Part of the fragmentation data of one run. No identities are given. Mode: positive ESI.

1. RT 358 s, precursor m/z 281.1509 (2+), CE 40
m/z (Th)              Relative intensity
-------------------------------------------
55.0549               15
57.0705               13
67.0547               9
69.0706               34
81.0705               28
83.0861               21
95.0860               29
97.1014               10
98.9757               100
107.0854              12
109.1015              20
116.9863              19
121.1013              12
123.1170              17
158.9966              59
177.0072              24
182.1140              13
187.0275              18
191.1192              30
219.0178              10
237.1255              17
242.1358              10
249.1459              61
249.6444              10
251.1409              31
263.0946              14
263.1643              18
272.1450              18

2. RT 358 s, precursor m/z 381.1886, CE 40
m/z (Th)              Relative intensity
-------------------------------------------
70.0658               13
72.0814               44
81.0705               19
181.1195              13
215.0322              23
215.0585              12
349.2006              27
363.2997              21
381.1895              100

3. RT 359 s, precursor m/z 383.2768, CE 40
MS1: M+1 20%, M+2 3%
m/z (Th)              Relative intensity
-------------------------------------------
300.9614              1
383.2766              100

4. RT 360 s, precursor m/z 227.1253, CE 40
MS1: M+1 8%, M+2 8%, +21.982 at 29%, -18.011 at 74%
m/z (Th)              Relative intensity
-------------------------------------------
67.0550               4
71.0498               4
81.0703               4
84.9602               4
90.9771               100
93.0704               3
95.0497               3
95.0861               4
107.0860              3
125.0958              4
131.0856              3
143.0861              3
157.1020              3
158.9641              16
167.0701              5
171.1176              5
185.1335              3
195.0994              55
209.1150              10
214.2037              19
227.1227              75

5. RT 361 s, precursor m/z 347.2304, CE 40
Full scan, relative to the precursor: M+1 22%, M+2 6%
m/z (Th)              Relative intensity
-------------------------------------------
300.9689              1
315.1566              1
329.1720              1
347.2294              100

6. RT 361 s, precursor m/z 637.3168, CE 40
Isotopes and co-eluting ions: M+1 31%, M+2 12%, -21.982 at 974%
m/z (Th)              Relative intensity
-------------------------------------------
62.9825               10
70.0659               3
88.9980               7
104.9926              33
116.9930              4
147.0027              4
177.0139              10
185.0419              28
203.0537              3
259.1666              4
300.9738              13
349.2723              9
371.2506              4
389.2612              6
511.3231              100
512.3275              10
533.3071              7
551.3154              24
552.3159              3
593.3267              38
594.3362              5
637.3129              17

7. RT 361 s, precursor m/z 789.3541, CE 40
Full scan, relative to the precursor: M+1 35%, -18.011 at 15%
m/z (Th)              Relative intensity
-------------------------------------------
245.0647              16
253.1478              12
300.9521              24
300.9874              11
361.2350              12
415.2021              11
427.2007              10
523.2864              32
541.2846              9
586.2933              10
741.0432              9
745.3580              14
753.1636              9
789.3478              100

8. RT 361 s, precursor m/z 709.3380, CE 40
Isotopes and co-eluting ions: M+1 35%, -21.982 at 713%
m/z (Th)              Relative intensity
-------------------------------------------
62.9823               11
88.9980               6
103.0136              23
104.9929              15
120.1272              3
147.0027              32
161.8382              4
177.0150              8
203.0546              5
300.9508              9
300.9831              5
316.0684              4
343.2185              4
344.6664              4
345.2379              7
447.2722              6
449.7818              4
525.3026              9
565.2964              8
585.3246              11
627.3378              9
709.3339              100

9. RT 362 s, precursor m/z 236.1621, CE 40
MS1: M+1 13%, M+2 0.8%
m/z (Th)              Relative intensity
-------------------------------------------
86.0965               1
213.4501              3
213.4763              1
236.1620              100

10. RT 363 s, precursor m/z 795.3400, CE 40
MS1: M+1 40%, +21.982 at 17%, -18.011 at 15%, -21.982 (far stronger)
m/z (Th)              Relative intensity
-------------------------------------------
103.0135              65
129.8822              42
147.0026              97
161.8414              37
175.2237              40
245.0627              47
300.9466              67
300.9810              89
363.2503              58
405.2596              52
525.3007              74
567.3053              53
751.3503              100

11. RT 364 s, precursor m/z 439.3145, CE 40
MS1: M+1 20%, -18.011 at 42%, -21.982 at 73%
m/z (Th)              Relative intensity
-------------------------------------------
64.9779               1
177.0542              1
258.1868              1
267.1679              1
300.9543              1
323.2189              1
327.1892              1
393.1892              1
407.2777              1
439.3146              100

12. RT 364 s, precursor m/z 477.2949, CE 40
m/z (Th)              Relative intensity
-------------------------------------------
53.0215               1
53.0242               1
53.0304               2
53.0337               2
58.9611               2
64.9781               4
81.0707               1
145.0284              2
153.1001              1
177.0547              3
227.0592              1
235.1056              2
245.0703              1
251.0912              4
273.0741              2
300.9481              2
300.9885              1
319.1883              3
347.1939              2
445.1827              31
446.1871              2
459.2832              4
477.2919              100

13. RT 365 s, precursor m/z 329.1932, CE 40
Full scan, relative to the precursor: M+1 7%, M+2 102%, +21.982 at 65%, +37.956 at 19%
m/z (Th)              Relative intensity
-------------------------------------------
56.9655               3
64.9780               4
67.0549               2
69.0703               3
81.0704               3
84.9601               2
137.0595              4
213.7720              27
269.0801              3
297.0451              4
297.1673              75
298.1711              4
300.9460              4
315.0853              9
329.1918              100

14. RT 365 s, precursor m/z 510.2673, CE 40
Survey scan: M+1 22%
m/z (Th)              Relative intensity
-------------------------------------------
58.9610               1
64.9780               3
86.0965               1
137.0594              1
203.0522              1
300.9694              3
348.2079              2
379.1711              1
392.4195              1
397.1825              17
398.1850              1
510.2646              100

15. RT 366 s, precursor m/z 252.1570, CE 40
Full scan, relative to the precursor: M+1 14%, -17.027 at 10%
m/z (Th)              Relative intensity
-------------------------------------------
215.2227              3
252.1570              100

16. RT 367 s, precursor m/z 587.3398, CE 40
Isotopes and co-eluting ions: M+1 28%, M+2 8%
m/z (Th)              Relative intensity
-------------------------------------------
56.9655               1
58.9611               2
64.9781               6
73.8849               1
98.9759               3
110.9759              2
155.0388              1
158.9966              1
177.0554              2
214.1064              14
245.0634              24
253.1497              1
300.9819              2
304.9084              1
347.2266              2
365.2707              2
425.2626              1
480.1513              1
499.2844              1
505.2775              1
509.2879              1
527.2886              10
529.3389              3
548.5620              1
555.2811              2
569.1282              1
569.2983              1
587.3424              100

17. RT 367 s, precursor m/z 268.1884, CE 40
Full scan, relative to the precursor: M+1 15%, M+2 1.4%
m/z (Th)              Relative intensity
-------------------------------------------
236.1620              100
237.1656              6
268.1883              88

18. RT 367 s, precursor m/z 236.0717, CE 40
m/z (Th)              Relative intensity
-------------------------------------------
86.0968               11
215.1252              70
223.0630              8
236.0722              100

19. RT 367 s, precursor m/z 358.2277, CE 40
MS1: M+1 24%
m/z (Th)              Relative intensity
-------------------------------------------
72.0835               1
201.0916              1
237.1387              2
251.1548              1
314.1771              1
342.1967              24
342.2389              1
343.2026              7
358.2273              100

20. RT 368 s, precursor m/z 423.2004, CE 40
m/z (Th)              Relative intensity
-------------------------------------------
58.9609               40
64.9779               100
67.0547               47
295.1503              90
299.1455              83
300.9538              47
335.1821              85
391.2065              95
395.2039              43
405.3661              46

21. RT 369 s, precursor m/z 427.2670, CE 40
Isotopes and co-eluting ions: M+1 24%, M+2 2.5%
m/z (Th)              Relative intensity
-------------------------------------------
70.0658               1
395.2415              3
409.2666              1
427.2679              100

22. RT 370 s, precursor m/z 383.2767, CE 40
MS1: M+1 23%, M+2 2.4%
m/z (Th)              Relative intensity
-------------------------------------------
295.2243              1
300.9689              1
323.2538              1
383.2766              100

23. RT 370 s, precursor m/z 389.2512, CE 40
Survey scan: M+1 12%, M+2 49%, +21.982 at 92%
m/z (Th)              Relative intensity
-------------------------------------------
64.9782               1
67.0547               1
70.0658               2
81.0705               1
95.0859               1
300.9722              1
306.2439              1
353.2811              1
371.2914              1
389.2509              100

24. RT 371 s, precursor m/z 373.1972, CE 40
m/z (Th)              Relative intensity
-------------------------------------------
55.0550               1
62.9825               2
64.9781               2
67.0550               1
70.0658               3
79.0549               1
81.0704               1
93.0703               1
119.0857              2
216.1507              4
217.0824              1
252.1575              2
300.9624              2
329.1992              2
355.1877              2
355.2380              4
356.2156              2
357.2154              37
358.2213              3
373.1962              100

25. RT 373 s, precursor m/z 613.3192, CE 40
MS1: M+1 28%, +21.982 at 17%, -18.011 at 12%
m/z (Th)              Relative intensity
-------------------------------------------
203.0529              2
214.2448              24
245.0630              6
289.0532              13
300.9672              6
341.1047              2
347.2558              12
365.2672              10
509.3033              2
527.3169              3
569.2498              2
569.3299              18
570.3309              2
595.3060              12
613.3174              100

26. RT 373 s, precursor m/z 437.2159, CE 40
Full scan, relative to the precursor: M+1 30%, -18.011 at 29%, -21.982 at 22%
m/z (Th)              Relative intensity
-------------------------------------------
64.9781               3
107.0853              1
124.9380              1
211.0843              2
300.9583              2
305.2105              1
323.1454              1
325.1738              1
355.1848              1
362.1984              1
380.1580              1
401.1938              4
402.1967              1
405.2222              1
409.2246              1
419.2021              2
419.2867              2
437.2162              100

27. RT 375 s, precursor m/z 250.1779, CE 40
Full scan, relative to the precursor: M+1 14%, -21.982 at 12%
m/z (Th)              Relative intensity
-------------------------------------------
250.1140              1
250.1516              4
250.1774              100
250.2094              1
250.2404              1

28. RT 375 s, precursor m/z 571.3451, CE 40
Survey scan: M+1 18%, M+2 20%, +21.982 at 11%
m/z (Th)              Relative intensity
-------------------------------------------
58.9610               2
64.9781               8
71.8983               1
104.1072              2
203.0518              1
245.0632              32
289.0529              2
300.9515              3
305.2470              2
349.2716              2
373.2346              1
513.2192              1
539.2831              3
553.2986              2
571.3483              100

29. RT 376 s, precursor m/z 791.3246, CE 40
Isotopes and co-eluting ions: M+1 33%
m/z (Th)              Relative intensity
-------------------------------------------
63.0291               6
117.0337              13
145.0285              37
177.0549              54
198.9744              7
231.7748              7
251.0908              36
257.7343              7
273.0731              18
276.9428              6
300.9746              43
326.0918              6
525.3112              8
543.3174              7
680.7324              7
710.1043              15
791.3249              100

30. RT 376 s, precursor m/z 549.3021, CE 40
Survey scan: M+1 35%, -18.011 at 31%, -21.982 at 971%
m/z (Th)              Relative intensity
-------------------------------------------
58.0655               1
58.9609               2
61.0308               3
61.0348               3
62.9825               11
64.9780               6
103.0134              36
104.9917              4
133.0229              2
145.0227              5
147.0028              47
184.0725              3
214.8986              16
259.1629              4
295.2200              2
300.9567              4
343.2181              3
345.2348              4
357.2369              3
365.2625              5
383.2740              2
405.2586              15
425.2835              3
467.2967              12
489.2772              2
517.3138              3
549.2970              100

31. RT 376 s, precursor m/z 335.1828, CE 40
m/z (Th)              Relative intensity
-------------------------------------------
55.0550               3
67.0549               2
69.0705               3
70.0656               2
79.0547               1
81.0704               3
85.0653               2
91.0546               2
93.0701               2
95.0495               3
95.0859               4
105.0701              3
109.0648              1
109.1012              2
119.0858              2
123.1169              2
133.1012              2
137.0961              2
147.1163              2
216.2655              3
267.0613              3
299.1966              1
300.9641              2
303.1563              3
303.1928              2
317.1713              2
317.2104              3
335.1819              100

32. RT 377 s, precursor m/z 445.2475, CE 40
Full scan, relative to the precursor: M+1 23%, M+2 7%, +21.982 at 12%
m/z (Th)              Relative intensity
-------------------------------------------
56.9655               16
84.9603               13
129.0225              13
155.0380              10
157.0532              15
183.0697              14
201.0801              14
214.9424              22
231.1272              13
253.1473              18
255.1267              46
257.1433              15
269.1432              12
271.1581              43
273.1360              13
283.1595              18
289.1696              14
301.1691              10
313.1691              13
323.1886              11
329.2010              11
339.2216              31
341.2001              25
355.2166              16
357.2323              100
377.2274              23
399.2420              18
427.3434              27

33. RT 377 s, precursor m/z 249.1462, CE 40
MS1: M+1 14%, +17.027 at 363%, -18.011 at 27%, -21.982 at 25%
m/z (Th)              Relative intensity
-------------------------------------------
67.0549               2
69.0705               1
79.0546               3
81.0701               3
84.9600               2
91.0546               2
93.0700               3
95.0860               4
98.9756               1
105.0698              4
107.0854              3
109.1012              2
119.0853              3
121.1008              2
123.0798              2
133.1006              2
135.0805              1
135.1177              1
137.0589              1
137.0956              2
149.0962              1
160.0750              1
175.1115              1
217.1201              2
220.9064              2
231.1382              2
231.1737              2
249.1458              100

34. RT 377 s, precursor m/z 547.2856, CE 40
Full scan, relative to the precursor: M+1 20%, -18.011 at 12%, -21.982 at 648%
m/z (Th)              Relative intensity
-------------------------------------------
62.9824               8
64.9781               8
103.0134              37
104.9913              3
117.0280              4
133.0228              3
145.0226              3
147.0028              44
217.8855              4
217.9126              5
221.1518              5
259.1646              14
275.1580              2
277.1733              3
293.2059              2
299.0274              2
300.9612              2
343.2194              2
355.2178              3
359.2154              2
363.2517              9
367.3259              2
381.2554              3
403.2437              14
423.2695              7
465.2814              20
515.2842              2
547.2781              100

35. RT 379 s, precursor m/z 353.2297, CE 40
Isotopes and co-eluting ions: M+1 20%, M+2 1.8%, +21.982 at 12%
m/z (Th)              Relative intensity
-------------------------------------------
214.8965              1
214.9229              2
300.9581              1
353.2295              100

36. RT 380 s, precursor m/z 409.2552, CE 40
m/z (Th)              Relative intensity
-------------------------------------------
289.1038              72
377.2282              100

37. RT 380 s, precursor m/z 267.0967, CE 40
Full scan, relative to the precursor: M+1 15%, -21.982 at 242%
m/z (Th)              Relative intensity
-------------------------------------------
93.0700               1
107.0494              2
121.0647              1
136.0616              1
214.9971              1
215.0230              2
267.0964              100

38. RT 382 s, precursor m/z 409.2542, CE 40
m/z (Th)              Relative intensity
-------------------------------------------
289.1038              100

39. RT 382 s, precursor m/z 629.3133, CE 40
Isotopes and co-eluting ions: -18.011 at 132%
m/z (Th)              Relative intensity
-------------------------------------------
73.9060               6
150.0045              5
289.0530              16
300.9411              13
300.9831              16
363.2495              19
381.2604              9
493.1148              14
570.3135              5
585.3238              13
611.3027              8
629.3112              100

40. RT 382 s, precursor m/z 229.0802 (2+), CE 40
m/z (Th)              Relative intensity
-------------------------------------------
56.9656               26
57.0343               8
84.9602               5
91.0547               6
93.0704               36
98.9758               29
105.0702              11
107.0257              10
110.9757              19
121.0650              100
122.0684              8
128.9861              12
140.0306              19
140.9861              8
143.0017              6
153.0386              49
153.5403              7
155.0014              7
158.9967              13
162.0438              68
162.5456              9
169.0517              12
171.0490              6
173.0124              10
191.0544              7
213.0673              16
215.3302              7
222.0725              6

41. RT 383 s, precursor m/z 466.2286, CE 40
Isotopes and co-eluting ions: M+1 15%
m/z (Th)              Relative intensity
-------------------------------------------
80.0501               5
398.2414              100
399.2443              5
409.1617              8
434.3470              3

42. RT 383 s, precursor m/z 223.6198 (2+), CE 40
m/z (Th)              Relative intensity
-------------------------------------------
57.0694               7
196.5963              3
207.6071              40
208.1084              8
216.6122              100
217.1139              21
223.6201              15
228.1203              6
348.1594              13

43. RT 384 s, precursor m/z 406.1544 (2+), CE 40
m/z (Th)              Relative intensity
-------------------------------------------
56.9655               5
69.0341               5
98.9757               13
105.0700              91
106.0734              8
110.9755              4
111.0205              3
119.0857              5
121.0649              8
122.0124              7
124.9910              9
140.9858              3
143.0014              11
144.0254              24
147.0803              4
155.0013              3
158.9964              3
162.0438              5
166.0386              29
185.0120              12
203.0224              8
226.0672              42
226.5691              8
257.0327              5
286.0957              100
286.5974              29
346.1244              35
346.6264              13

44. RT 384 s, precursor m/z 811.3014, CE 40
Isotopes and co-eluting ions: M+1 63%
m/z (Th)              Relative intensity
-------------------------------------------
94.8729               33
98.9760               63
124.9914              37
143.0018              100
161.0118              37
163.0054              33
187.1218              32
300.9369              50
300.9818              99
330.9264              36
402.4572              28
425.1313              65
443.1363              55
709.5685              41
739.9182              30

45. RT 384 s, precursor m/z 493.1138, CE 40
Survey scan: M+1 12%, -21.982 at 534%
m/z (Th)              Relative intensity
-------------------------------------------
56.9654               1
64.9780               1
90.9770               1
98.9757               4
105.0701              1
124.9522              2
124.9910              3
143.0015              5
146.9727              3
164.9831              1
166.9630              8
184.9741              2
192.9787              32
210.9894              6
214.0912              7
229.0162              1
247.0253              2
288.9214              2
300.9539              2
349.1414              11
493.1143              100

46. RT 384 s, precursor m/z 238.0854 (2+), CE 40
m/z (Th)              Relative intensity
-------------------------------------------
56.9654               12
62.3918               14
65.1026               9
67.3846               10
93.0701               31
98.9755               23
105.0704              16
110.9751              11
119.0861              9
121.0651              83
153.0388              39
155.0542              10
158.9957              10
162.0441              36
171.0514              10
213.0677              35
215.2683              100
216.6134              17
217.1147              17
221.1535              12
222.0730              26
224.0656              22
225.0425              43
225.2955              9
227.0221              12
300.9650              26
381.2735              9
401.5745              9

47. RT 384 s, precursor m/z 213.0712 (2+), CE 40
m/z (Th)              Relative intensity
-------------------------------------------
56.9656               30
57.0343               9
84.9603               7
91.0547               8
93.0704               42
98.9758               25
107.0258              15
110.9757              15
111.0440              5
116.9863              7
121.0650              100
126.0332              5
128.9861              13
140.0311              12
140.9853              5
143.0019              8
153.0388              21
154.0625              6
155.0012              6
157.1008              7
158.9966              14
162.0441              18
171.1170              6
173.0119              9
181.0493              10
185.0119              5
203.0230              5
300.9785              7

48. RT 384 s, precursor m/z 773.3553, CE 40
m/z (Th)              Relative intensity
-------------------------------------------
300.9689              5
398.2408              100
507.2918              4
773.3578              10

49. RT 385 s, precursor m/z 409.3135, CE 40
m/z (Th)              Relative intensity
-------------------------------------------
216.5794              100
289.1041              49

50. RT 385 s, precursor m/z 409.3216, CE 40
m/z (Th)              Relative intensity
-------------------------------------------
289.1042              100

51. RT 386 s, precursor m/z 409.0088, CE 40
m/z (Th)              Relative intensity
-------------------------------------------
300.9722              100

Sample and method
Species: Triticum aestivum
Acquired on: Thermo Q Exactive HF-X Orbitrap
This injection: extract: 80% methanol; method: positive polarity, C18; material: grain; strain: Zhoumai 22; sample source: wheat grains; cultivar: ZM22
Title: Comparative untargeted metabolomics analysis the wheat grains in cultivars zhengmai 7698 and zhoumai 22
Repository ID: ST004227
